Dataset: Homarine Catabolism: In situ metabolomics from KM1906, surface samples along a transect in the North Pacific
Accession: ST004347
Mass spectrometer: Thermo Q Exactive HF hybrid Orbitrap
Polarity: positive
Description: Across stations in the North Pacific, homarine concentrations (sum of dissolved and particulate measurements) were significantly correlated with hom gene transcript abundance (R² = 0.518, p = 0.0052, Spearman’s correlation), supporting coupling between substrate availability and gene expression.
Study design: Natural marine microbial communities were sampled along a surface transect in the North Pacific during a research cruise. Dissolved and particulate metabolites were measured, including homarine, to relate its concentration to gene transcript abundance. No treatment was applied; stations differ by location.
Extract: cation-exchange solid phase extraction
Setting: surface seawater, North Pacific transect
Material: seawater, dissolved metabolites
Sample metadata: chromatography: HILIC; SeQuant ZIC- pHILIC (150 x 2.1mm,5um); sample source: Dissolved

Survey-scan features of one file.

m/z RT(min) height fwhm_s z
279.903 19.72 2.1e4 14 -
122.060 19.72 1.9e4 45 -
166.065 19.72 1.7e4 25 -
356.280 19.72 1.6e4 46 -
170.118 19.72 1.5e4 30 -
129.077 19.73 3.1e4 172 -
70.041 19.73 2.7e4 8 -
213.077 19.73 2.4e4 34 -
73.065 19.73 2.3e4 29 -
135.067 19.73 1.9e4 18 -
213.279 19.73 1.7e4 109 -
139.075 19.75 2.0e4 32 -
214.905 19.75 1.6e4 57 -
209.154 19.76 2.1e4 5 -
101.079 19.76 2.1e4 57 -
136.112 19.76 1.5e4 13 -
125.038 19.78 3.1e4 185 -
207.018 19.78 2.1e4 35 -
188.128 19.78 2.0e4 136 -
249.185 19.78 1.9e4 38 -
251.985 19.78 1.8e4 101 -
86.097 19.78 1.6e4 21 -
261.143 19.79 2.5e4 28 -
380.900 19.79 1.7e4 42 -
138.091 19.79 1.6e4 7 -
300.928 19.81 2.2e4 11 -
110.060 19.81 1.9e4 28 -
108.081 19.81 1.8e4 27 -
180.940 19.81 1.8e4 30 -
383.877 19.81 1.6e4 11 -
164.067 19.83 9.9e4 447 -
159.149 19.83 1.8e4 9 -
179.064 19.83 1.6e4 17 -
478.866 19.84 4.3e4 190 -
100.051 19.84 2.0e4 35 -
121.101 19.84 1.8e4 116 -
274.937 19.84 1.8e4 27 -
164.921 19.86 4.9e4 197 -
230.916 19.86 3.2e4 75 -
199.054 19.86 2.9e4 22 -
216.159 19.86 1.7e4 18 -
240.142 19.86 1.6e4 48 -
169.086 19.87 1.6e4 17 -
109.076 19.89 1.6e4 37 -
123.067 19.90 3.6e4 247 -
119.086 19.90 1.6e4 8 -
136.076 19.92 1.7e4 31 -
480.859 19.93 1.7e4 10 -
125.108 19.93 1.6e4 6 -
172.116 19.97 1.7e4 87 -
103.087 19.98 1.6e4 58 -
230.175 20.00 2.1e4 10 -
227.260 20.00 2.0e4 65 -
129.066 20.00 1.7e4 25 -
179.010 20.00 1.5e4 7 -
218.936 20.01 7.6e4 239 -
140.959 20.01 5.5e4 235 -
139.988 20.01 2.9e4 269 -
536.864 20.01 1.8e4 56 -
96.958 20.04 9.9e4 138 -
70.041 20.04 1.6e4 10 -
239.932 20.07 1.7e4 6 -
453.881 20.07 1.6e4 18 -
404.859 20.11 1.5e4 15 -
356.881 20.12 4.4e4 226 -
227.264 20.12 1.9e4 25 -
380.859 20.12 1.5e4 47 -
149.117 20.12 1.5e4 20 -
207.018 20.14 1.8e4 35 -
318.900 20.14 1.8e4 70 -
151.097 20.14 1.6e4 30 -
186.953 20.15 3.2e4 87 -
300.928 20.15 1.8e4 17 -
210.930 20.15 1.6e4 63 -
100.113 20.17 9.1e4 333 -
440.906 20.17 1.8e4 9 -
236.898 20.17 1.7e4 7 -
424.264 20.17 1.6e4 24 -
170.154 20.18 2.1e4 61 -
125.090 20.18 1.7e4 19 -
67.042 20.18 1.7e4 47 -
252.144 20.18 1.6e4 14 -
303.903 20.18 1.6e4 33 -
496.872 20.18 1.5e4 7 -
390.964 20.20 2.2e4 37 -
261.121 20.20 1.7e4 50 -
104.107 20.20 1.5e4 7 -
302.881 20.20 1.5e4 45 -
340.268 20.21 1.6e4 36 -
143.040 20.23 7.2e4 127 -
180.940 20.23 1.7e4 77 -
169.086 20.23 1.6e4 32 -
208.935 20.25 3.8e4 94 -
209.154 20.26 1.7e4 49 -
200.968 20.28 1.9e4 120 -
214.984 20.28 1.9e4 63 -
340.866 20.28 1.5e4 54 -
276.921 20.29 1.6e4 46 -
119.062 20.31 1.6e4 19 -
379.901 20.31 1.5e4 23 -
239.932 20.32 1.9e4 42 -
383.877 20.32 1.5e4 18 -
193.095 20.34 1.7e4 15 -
375.888 20.34 1.6e4 12 -
256.984 20.35 1.6e4 10 -
236.898 20.37 1.8e4 9 -
182.165 20.37 1.7e4 29 -
70.041 20.37 1.6e4 18 -
122.060 20.37 1.5e4 21 -
392.960 20.39 1.5e4 49 -
153.127 20.39 1.5e4 29 -
312.041 20.40 1.5e4 13 -
124.041 20.43 2.4e4 16 -
266.915 20.43 2.1e4 54 -
211.062 20.45 1.7e4 30 -
274.894 20.46 3.8e4 67 -
249.185 20.48 2.1e4 15 -
117.066 20.49 1.6e4 26 -
151.097 20.51 1.6e4 63 -
374.856 20.53 1.6e4 14 -
178.123 20.54 1.6e4 33 -
479.863 20.56 2.4e4 14 -
480.859 20.56 2.2e4 21 -
300.928 20.56 1.9e4 16 -
274.274 20.56 1.7e4 33 -
195.088 20.56 1.7e4 35 -
424.264 20.56 1.7e4 8 -
82.014 20.56 1.5e4 11 -
294.952 20.57 5.2e4 236 -
482.837 20.57 2.6e4 58 -
370.982 20.57 2.0e4 162 -
373.947 20.57 1.8e4 63 -
353.906 20.57 1.7e4 22 -
188.948 20.57 1.6e4 68 -
304.900 20.59 2.9e4 35 -
99.045 20.60 1.8e4 43 -
304.248 20.62 2.5e4 62 -
129.091 20.62 1.7e4 74 -
475.893 20.62 1.5e4 42 -
346.982 20.68 2.8e4 36 -
176.962 20.68 2.0e4 29 -
358.877 20.68 1.6e4 21 -
166.065 20.70 2.0e4 100 -
416.374 20.70 1.7e4 19 -
107.967 20.71 2.0e4 65 -
421.873 20.71 1.6e4 25 -
185.154 20.73 2.3e4 55 -
124.041 20.73 2.1e4 17 -
356.280 20.73 1.8e4 80 -
302.882 20.73 1.8e4 50 -
186.149 20.73 1.6e4 50 -
128.082 20.73 1.5e4 28 -
178.903 20.74 1.7e4 32 -
506.852 20.74 1.7e4 23 -
171.960 20.74 1.6e4 150 -
93.070 20.79 1.9e4 28 -
300.928 20.79 1.7e4 9 -
404.859 20.79 1.6e4 44 -
216.160 20.79 1.5e4 57 -
318.939 20.81 5.3e4 13 -
294.973 20.81 2.2e4 149 -
303.903 20.81 1.6e4 7 -
226.904 20.81 1.6e4 63 -
117.066 20.81 1.5e4 12 -
198.944 20.82 1.7e4 36 -
440.906 20.82 1.7e4 42 -
252.929 20.82 1.5e4 19 -
124.041 20.84 2.2e4 20 -
232.114 20.84 1.5e4 48 -
233.967 20.84 1.5e4 12 -
211.170 20.87 1.7e4 39 -
75.094 20.87 1.6e4 29 -
496.872 20.88 1.6e4 70 -
344.892 20.93 2.8e4 18 -
279.903 20.93 2.0e4 122 -
392.961 20.93 1.8e4 17 -
218.984 20.96 2.1e4 164 -
108.045 20.98 1.7e4 24 -
252.144 20.98 1.6e4 19 -
136.076 20.98 1.6e4 44 -
96.056 20.99 4.7e4 26 -
97.051 20.99 2.6e4 8 -
93.070 20.99 2.1e4 23 -
89.060 20.99 1.9e4 32 -
144.081 20.99 1.7e4 38 -
86.097 20.99 1.7e4 22 -
85.051 21.01 4.3e4 17 -
137.057 21.01 3.1e4 6 -
107.061 21.01 2.0e4 11 -
227.268 21.01 1.7e4 10 -
179.011 21.01 1.6e4 31 -
72.045 21.02 1.8e4 18 -
109.076 21.02 1.7e4 48 -
275.928 21.04 3.5e4 162 -
502.881 21.04 2.4e4 60 -
178.123 21.04 1.9e4 10 -
113.046 21.04 1.7e4 16 -
236.898 21.06 1.8e4 21 -
127.087 21.06 1.7e4 45 -
138.055 21.06 1.6e4 12 -
